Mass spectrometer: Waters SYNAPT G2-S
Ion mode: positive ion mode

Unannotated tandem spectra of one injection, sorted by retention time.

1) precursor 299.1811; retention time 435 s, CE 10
74.0533,10.6;82.0695,8.7;124.9415,9.9;131.8807,12.4;131.9590,12.4;208.0742,15.5
215.8853,10.6;220.8571,12.4;256.9221,100.0;293.1187,12.4

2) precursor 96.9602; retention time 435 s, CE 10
55.3461,45.2;68.9887,100.0;70.4577,48.4;70.4718,99.7;74.4573,45.2;74.6674,90.3
75.2820,64.5;78.3011,54.8;79.3484,83.9;80.7384,77.4

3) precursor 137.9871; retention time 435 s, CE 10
96.9601,58.8;99.8531,88.2;99.8664,27.9;99.8804,100.0;99.9067,25.0;99.9661,20.6
99.9770,26.5;106.8986,20.6;124.9513,20.6

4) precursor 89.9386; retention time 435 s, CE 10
60.2870,100.0;62.3022,98.8;67.8194,100.0;83.5642,93.3;86.2210,93.3

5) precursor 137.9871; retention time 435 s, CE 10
61.2347,63.1;70.4407,63.1;79.1422,67.3;92.6366,67.3;97.0639,100.0;104.1764,63.1
104.5984,63.1;105.5146,63.1;115.0546,80.0;119.5746,63.1

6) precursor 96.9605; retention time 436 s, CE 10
51.1752,100.0;58.7477,66.7;60.1870,100.0;88.0304,66.7

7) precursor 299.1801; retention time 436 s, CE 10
53.0725,46.4;137.0022,43.8;188.1421,100.0;198.1871,43.8;228.0979,62.2;241.8669,43.8
246.1561,65.6;288.0114,43.8;299.1813,100.0

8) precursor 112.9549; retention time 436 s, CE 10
57.1159,100.0;65.7382,69.6

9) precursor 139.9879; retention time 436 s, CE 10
66.2779,43.8;87.0365,45.9;98.9595,100.0;103.2657,46.9;120.8263,50.0

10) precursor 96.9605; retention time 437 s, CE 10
76.6895,87.7;78.1266,100.0

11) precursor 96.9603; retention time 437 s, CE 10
64.5652,5.4;75.4153,5.3;78.6543,100.0;78.6899,5.0;78.9198,4.7;85.1377,4.7
90.8959,13.4

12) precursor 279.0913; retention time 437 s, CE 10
89.8953,4.7;165.0714,8.2;165.9415,6.2;180.9178,11.1;199.0267,8.2;199.8503,7.0
201.0446,8.8;225.1600,6.5;253.8792,5.0;279.0899,100.0

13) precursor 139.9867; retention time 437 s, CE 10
65.9245,41.0;71.4357,41.7;71.8583,41.7;80.5345,41.7;88.4378,38.9;127.4489,100.0
128.0613,44.5;137.7805,41.7

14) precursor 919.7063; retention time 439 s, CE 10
132.1629,41.7;330.3315,41.7;392.2349,41.7;482.4056,41.7;544.7018,41.7;555.4304,100.0
670.5582,41.7;702.6599,72.2;862.3469,41.7;918.0732,44.4

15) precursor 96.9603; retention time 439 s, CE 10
50.0743,100.0;51.0152,93.3;54.4466,93.3;60.1776,93.3;66.6697,100.0;73.4140,100.0
77.9604,100.0;81.6168,93.3

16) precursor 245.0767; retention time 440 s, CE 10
171.9573,28.6;173.9250,100.0;191.9983,34.3;198.1521,30.6;240.7330,28.6

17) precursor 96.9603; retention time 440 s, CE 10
67.6061,100.0

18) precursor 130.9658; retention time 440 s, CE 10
71.2822,93.3;74.7227,100.0;77.5404,99.8;78.3529,100.0;113.2526,93.3

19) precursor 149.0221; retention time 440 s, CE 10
70.0139,48.4;70.0267,50.4;92.0490,45.2;111.9678,96.7;112.9545,100.0;121.0252,87.1
132.0474,48.4;137.1276,57.2;149.0226,56.1

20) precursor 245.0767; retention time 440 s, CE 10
54.0081,53.5;88.9719,48.3;162.0245,79.3;189.8363,48.3;191.1965,51.7;228.0747,100.0

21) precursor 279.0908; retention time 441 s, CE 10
66.0657,23.1;132.9022,24.6;133.9170,46.2;185.8046,90.9;201.0421,95.6;201.0470,100.0
204.0573,30.8;244.2777,46.2;265.0683,30.8;279.0895,83.2

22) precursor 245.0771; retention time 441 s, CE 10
66.5768,55.2;98.9939,58.6;100.8299,48.3;104.6766,51.7;133.2324,51.7;136.4298,48.3
147.9106,100.0;168.9105,58.6

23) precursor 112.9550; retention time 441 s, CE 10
51.3342,87.5;61.0188,87.5;68.2422,93.8;72.1715,100.0;72.5089,87.5;86.7677,87.5
102.7263,93.8

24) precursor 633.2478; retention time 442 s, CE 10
80.8860,12.7;231.7817,11.9;333.9478,19.8;336.3792,11.9;371.2596,12.7;437.3358,11.9
446.9130,25.3;452.5494,26.9;496.5536,68.1;633.2479,100.0

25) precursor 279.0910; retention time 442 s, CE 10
66.9072,100.0;78.0649,5.7;171.0394,7.1;201.0395,49.5;204.1517,11.4;245.1540,16.7
251.1704,13.2;279.0890,68.3

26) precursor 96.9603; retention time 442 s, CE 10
59.0445,100.0;85.1726,99.9

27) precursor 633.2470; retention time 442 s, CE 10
126.0527,11.6;127.9742,16.2;196.2154,12.4;235.7594,21.6;333.9133,23.2;378.6864,38.6
504.2682,20.8;509.6705,13.9;515.0234,27.8;633.2462,100.0

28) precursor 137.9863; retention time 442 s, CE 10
55.0711,100.0;87.8808,83.3;98.9583,83.3;100.9561,94.4

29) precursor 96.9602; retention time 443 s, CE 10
65.6323,94.4;66.6711,100.0

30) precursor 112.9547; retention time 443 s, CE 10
70.2811,100.0;84.5580,87.5;101.1429,87.5

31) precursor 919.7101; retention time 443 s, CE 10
65.9595,8.4;70.9723,8.4;277.7930,15.6;332.2780,8.9;602.2851,11.7;674.8272,12.9
693.9792,14.5;802.2125,16.2;882.9659,22.4;919.7044,100.0

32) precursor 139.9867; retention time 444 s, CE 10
56.0818,54.4;75.9192,62.2;90.0181,100.0;119.9276,62.2

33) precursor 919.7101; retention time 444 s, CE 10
114.1256,49.1;135.0780,28.7;357.8612,13.9;383.1864,13.9;411.3869,15.7;549.1068,17.6
642.8054,14.8;709.4298,17.6;775.7635,14.8;919.7102,100.0

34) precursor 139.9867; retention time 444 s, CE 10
60.4007,93.4;74.2204,100.0;79.3212,93.4;86.1033,93.4;87.6974,93.4;104.2009,93.4
110.5846,93.4;113.1781,100.0

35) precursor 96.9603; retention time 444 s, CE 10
58.1395,100.0;58.9421,84.5;65.9669,45.6;71.7952,50.5;75.2610,65.1

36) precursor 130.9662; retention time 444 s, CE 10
60.8454,100.0;69.5883,96.6;80.4522,100.0;86.2575,93.3

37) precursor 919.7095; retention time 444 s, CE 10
160.0001,22.8;306.1042,28.8;448.2311,62.3;487.7378,22.8;596.7687,41.0;598.4745,22.8
720.8298,24.3;759.8810,28.8;886.0595,50.1;919.7151,100.0

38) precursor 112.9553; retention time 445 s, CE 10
58.8072,82.4;66.3491,82.4;89.8341,100.0

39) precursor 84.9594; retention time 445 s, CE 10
52.1375,82.4;55.5169,94.1;56.0409,94.1;59.1453,82.4;69.3152,100.0;74.6186,82.4
76.7357,88.2

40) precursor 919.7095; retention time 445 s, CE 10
190.1869,12.5;290.2167,11.7;455.3379,12.5;761.6687,12.5;826.8492,12.5;842.7559,25.0
859.5532,11.7;919.7076,100.0

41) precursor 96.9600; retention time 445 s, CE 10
67.6927,45.9;71.1227,24.6;78.3679,100.0;83.6143,67.2

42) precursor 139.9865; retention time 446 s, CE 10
58.9525,30.6;69.0753,40.6;76.9985,30.6;79.9488,38.8;98.9610,60.3;98.9652,18.8
100.9551,100.0

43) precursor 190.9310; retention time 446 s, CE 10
51.4721,87.5;92.2839,87.5;97.9896,100.0

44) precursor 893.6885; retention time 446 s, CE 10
133.8558,10.4;278.2997,14.6;287.0131,10.4;323.7054,11.1;324.9923,11.1;348.2447,11.8
489.2827,11.1;804.2261,13.2;838.9472,16.7;893.6931,100.0

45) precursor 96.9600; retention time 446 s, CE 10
53.2272,93.8;69.3234,87.5;71.4770,87.5;73.7742,87.5;90.5683,100.0

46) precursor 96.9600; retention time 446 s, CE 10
50.6896,93.3;77.0858,100.0

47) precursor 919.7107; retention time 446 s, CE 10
146.0402,14.5;467.8468,23.1;497.0866,23.1;539.7827,10.8;559.0519,9.1;596.5335,11.8
611.0377,35.5;727.3801,9.1;900.0092,10.2;919.7067,100.0

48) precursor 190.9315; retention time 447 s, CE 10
74.4732,63.6;102.0328,63.6;124.7278,63.6;145.1000,100.0;176.0764,68.2

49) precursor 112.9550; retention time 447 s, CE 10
50.2618,82.3;53.0201,88.2;83.8470,100.0

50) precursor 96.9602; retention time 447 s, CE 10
82.0326,3.1;84.6232,100.0;84.6604,3.3

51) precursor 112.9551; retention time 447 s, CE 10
50.2917,46.9;57.3620,59.4;67.6586,43.8;68.4030,90.7;70.9562,46.9;100.4194,100.0

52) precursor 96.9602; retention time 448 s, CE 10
68.8729,100.0;89.7363,100.0

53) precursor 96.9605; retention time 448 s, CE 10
53.6561,36.2;53.7040,72.4;75.8278,100.0;82.3113,36.2;91.4377,38.8

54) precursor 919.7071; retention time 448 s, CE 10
82.0082,11.9;119.0346,11.9;579.0108,16.6;702.6713,25.3;723.7390,21.4;745.8062,11.9
755.8822,51.4;766.7849,13.5;919.7009,72.3;919.7147,100.0

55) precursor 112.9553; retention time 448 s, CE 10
54.1302,46.9;74.0269,46.9;75.1140,53.2;96.7989,100.0;108.9955,46.9

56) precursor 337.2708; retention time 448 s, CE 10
95.0931,43.6;111.8916,47.8;161.1355,76.7;201.8946,35.9;212.9252,35.9;256.0419,41.0
337.2682,100.0

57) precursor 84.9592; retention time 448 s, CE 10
53.7370,100.0;60.0886,100.0

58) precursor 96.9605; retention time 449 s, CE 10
51.1496,71.0;76.5312,81.2;80.6168,76.1;92.1937,100.0;95.0615,96.4

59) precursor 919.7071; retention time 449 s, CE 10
142.0956,33.3;151.0664,42.2;160.1163,48.9;278.8450,100.0;305.6690,33.3;391.4657,33.3
498.2811,37.8;536.5396,35.5;577.4630,33.3;919.7079,77.8

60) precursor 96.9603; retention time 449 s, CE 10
56.2822,14.1;58.1026,17.9;76.9451,13.2;94.5440,100.0

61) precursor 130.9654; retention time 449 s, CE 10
60.7392,70.0;70.6480,70.0;70.9698,70.0;75.3982,72.8;80.6738,70.0;83.1719,100.0
100.6709,75.0

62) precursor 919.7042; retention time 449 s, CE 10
75.0818,20.0;140.0166,20.0;580.8859,26.3;667.9564,28.8;719.9469,21.3;735.8363,47.6
848.3395,25.0;858.3008,22.5;880.9730,36.3;919.7162,100.0

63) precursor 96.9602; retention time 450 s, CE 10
52.6707,100.0;65.2217,34.0;66.2547,44.7;69.1652,29.8;71.8479,29.8;74.6431,34.0
89.5625,97.9;90.3696,31.9;91.1530,78.7

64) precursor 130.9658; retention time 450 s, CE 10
75.8506,5.2;86.2595,5.9;98.5908,100.0;102.9321,5.2;122.5848,5.5

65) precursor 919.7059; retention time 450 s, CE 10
139.0923,38.1;213.8781,38.1;368.2755,100.0;434.2148,54.8;691.3972,59.5;716.1476,50.0
740.9393,69.0;762.1463,45.2;850.3096,54.8;865.3390,38.1

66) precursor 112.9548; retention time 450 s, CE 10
62.9874,70.0;63.6674,70.0;67.0416,70.0;68.9892,75.0;85.5739,70.0;109.3916,70.0
111.1788,100.0

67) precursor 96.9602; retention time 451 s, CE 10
52.8757,27.3;73.9555,27.3;77.4598,25.5;93.7563,100.0

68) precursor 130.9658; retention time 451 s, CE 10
60.9247,88.2;68.4781,82.4;93.9584,94.1;117.9577,94.1;123.5099,94.1;125.2824,82.4
127.3975,100.0

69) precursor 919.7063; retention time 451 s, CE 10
66.0963,11.2;95.8757,7.8;312.3901,10.2;381.0149,19.0;501.5208,17.1;572.8495,10.2
597.0424,18.1;702.3353,8.8;824.7540,8.3;919.7048,100.0

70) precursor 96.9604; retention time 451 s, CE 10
75.0543,93.4;91.5844,100.0

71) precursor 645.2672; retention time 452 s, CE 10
192.0676,8.8;284.7724,15.3;294.0465,5.7;386.8402,8.8;399.1570,7.6;399.1645,15.6
436.1695,7.3;479.2242,10.3;517.2125,21.1;645.2675,100.0

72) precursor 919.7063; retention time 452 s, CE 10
92.9043,11.9;316.9269,12.7;379.8864,12.7;379.9136,17.4;430.9074,11.9;514.7841,11.9
605.3088,11.9;612.2809,19.0;616.1044,14.3;919.7128,100.0

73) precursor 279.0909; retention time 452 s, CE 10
107.0040,6.0;130.0714,22.7;139.9968,6.0;154.0766,10.3;183.0333,11.1;201.0372,13.6
201.0448,25.6;201.8845,7.6;218.7556,6.0;279.0899,100.0

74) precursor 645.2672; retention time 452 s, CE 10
269.1019,3.2;311.9964,4.7;399.1562,19.7;445.4690,2.0;487.8365,2.9;564.5837,6.3
568.9670,1.9;583.4010,3.6;634.5449,6.0;645.2682,100.0

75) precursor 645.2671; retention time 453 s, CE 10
214.0298,10.8;232.8022,11.5;233.8604,10.5;311.1033,13.1;390.7870,11.8;399.1696,11.5
553.0364,42.3;570.1250,27.2;600.4767,15.1;645.2666,100.0

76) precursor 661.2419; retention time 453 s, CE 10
273.3163,6.4;280.8977,10.2;282.8312,7.6;307.8195,6.4;411.8763,7.2;432.2204,8.1
484.2014,6.4;563.0734,6.4;569.3560,7.2;661.2401,100.0

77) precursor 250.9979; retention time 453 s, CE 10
67.9717,41.8;98.9850,100.0;146.0908,75.9;149.9060,44.4;155.8620,46.3;190.9278,35.2
192.9294,62.9;196.0538,38.2;208.9383,50.0;237.8678,40.7

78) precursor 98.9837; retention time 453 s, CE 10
69.2706,93.4;83.1959,100.0

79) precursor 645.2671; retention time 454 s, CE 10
237.0702,10.7;265.7960,6.9;311.1104,6.0;399.1621,26.9;400.1614,11.3;528.6917,8.8
536.6426,7.2;590.6266,12.0;591.2610,8.8;645.2667,100.0

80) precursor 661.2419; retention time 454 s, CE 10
123.8531,23.9;129.1649,9.4;386.7578,9.4;425.5033,9.4;435.9167,9.4;439.6699,9.4
540.0154,20.8;589.2541,12.6;610.2845,10.1;661.2434,100.0

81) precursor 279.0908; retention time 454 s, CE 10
153.0692,9.5;171.8641,20.5;184.0361,10.5;201.0390,19.5;201.0444,9.4;201.0517,13.2
202.0512,12.6;221.9900,10.5;240.8823,14.2;279.0883,100.0

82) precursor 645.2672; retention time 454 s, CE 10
131.8414,46.0;353.9242,18.6;399.1599,25.2;407.7026,12.6;460.4734,21.9;493.6818,12.6
589.8230,14.5;606.9185,14.5;645.2614,75.0;645.2751,100.0

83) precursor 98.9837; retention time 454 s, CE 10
53.2016,91.1;72.5207,93.8;81.9469,100.0

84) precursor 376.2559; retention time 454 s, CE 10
90.0367,16.9;160.9276,12.3;186.0463,17.7;205.0700,100.0;207.8220,47.7;256.2281,17.7
260.1516,30.8;278.0080,18.5;360.1594,28.5;376.2535,43.0

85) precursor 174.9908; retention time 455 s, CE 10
61.3325,93.3;76.7115,93.3;125.8236,93.3;131.8411,100.0

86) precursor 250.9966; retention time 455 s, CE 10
68.9545,22.6;69.9224,22.6;132.9012,50.0;149.9053,100.0;170.8659,38.7;173.0833,24.2
176.1479,61.3;211.9807,22.6;216.9784,22.6

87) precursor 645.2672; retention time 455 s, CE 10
69.9633,21.3;106.9031,20.0;348.7254,18.8;375.1791,18.8;399.1606,20.0;411.9809,18.8
480.0020,43.8;525.8959,56.2;645.2704,100.0

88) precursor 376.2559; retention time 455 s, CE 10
203.1236,25.0;209.1283,93.3;243.1316,45.0;254.8219,100.0;277.8838,35.0;284.1693,25.0
292.1946,48.3;294.9208,35.0;296.1519,25.0;302.1795,95.0

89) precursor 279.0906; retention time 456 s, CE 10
60.9983,9.8;113.9585,11.6;145.1536,13.8;156.8895,12.0;172.8586,14.2;179.1453,12.0
201.0455,100.0;224.0334,9.3;241.2536,30.7;279.0873,55.1

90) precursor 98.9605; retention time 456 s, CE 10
54.1206,1.7;68.6350,1.9;77.9306,100.0;77.9669,3.6;82.3836,1.9

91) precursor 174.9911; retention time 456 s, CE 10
53.4742,7.9;53.4969,100.0;68.4808,12.2;71.0564,5.9;108.8125,44.5;122.4877,19.7
128.9041,7.0;135.7592,6.3;144.0640,5.9;150.4470,6.3

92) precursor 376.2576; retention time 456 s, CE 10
58.9234,27.8;72.9525,25.9;95.0896,53.7;239.8871,35.2;247.0850,27.8;303.1831,66.7
303.8843,31.5;336.1898,100.0;376.2576,61.1

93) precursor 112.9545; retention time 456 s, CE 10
66.2352,93.4;75.7330,100.0;93.3006,100.0;105.9708,93.4

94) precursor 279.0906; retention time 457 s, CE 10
86.8644,13.0;173.0473,31.5;174.0484,18.5;201.0435,100.0;205.9221,25.0;237.1084,77.8
240.8403,28.7;263.0999,15.7;279.0910,55.8

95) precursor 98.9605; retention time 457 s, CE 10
60.1818,91.1;64.3563,100.0;71.9081,79.7;72.5601,91.1;82.0438,79.7;83.2684,96.7
97.2020,85.4

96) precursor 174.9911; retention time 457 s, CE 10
72.9833,75.5;96.9605,100.0;107.0612,97.1;133.8638,75.5

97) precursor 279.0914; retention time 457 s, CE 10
112.8871,57.6;130.0687,21.9;133.9088,16.9;147.0330,16.9;156.8889,14.2;182.1958,29.7
201.0430,33.4;232.8835,16.0;256.1019,13.3;279.0885,100.0

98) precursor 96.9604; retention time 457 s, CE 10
56.8713,100.0;59.9153,68.2;80.2875,66.5;82.4203,63.6

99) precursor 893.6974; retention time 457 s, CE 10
84.0988,24.8;161.8076,25.6;263.8541,16.5;338.9786,33.9;339.3803,21.5;371.8913,24.8
461.8299,18.2;690.7422,19.0;814.3143,28.1;893.6942,100.0

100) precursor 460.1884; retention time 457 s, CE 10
50.9622,63.4;134.8948,19.5;171.1457,17.1;176.1414,100.0;189.0661,91.5;295.0938,25.6
295.1959,34.2;344.3836,21.9;359.7973,31.7;401.7981,47.6
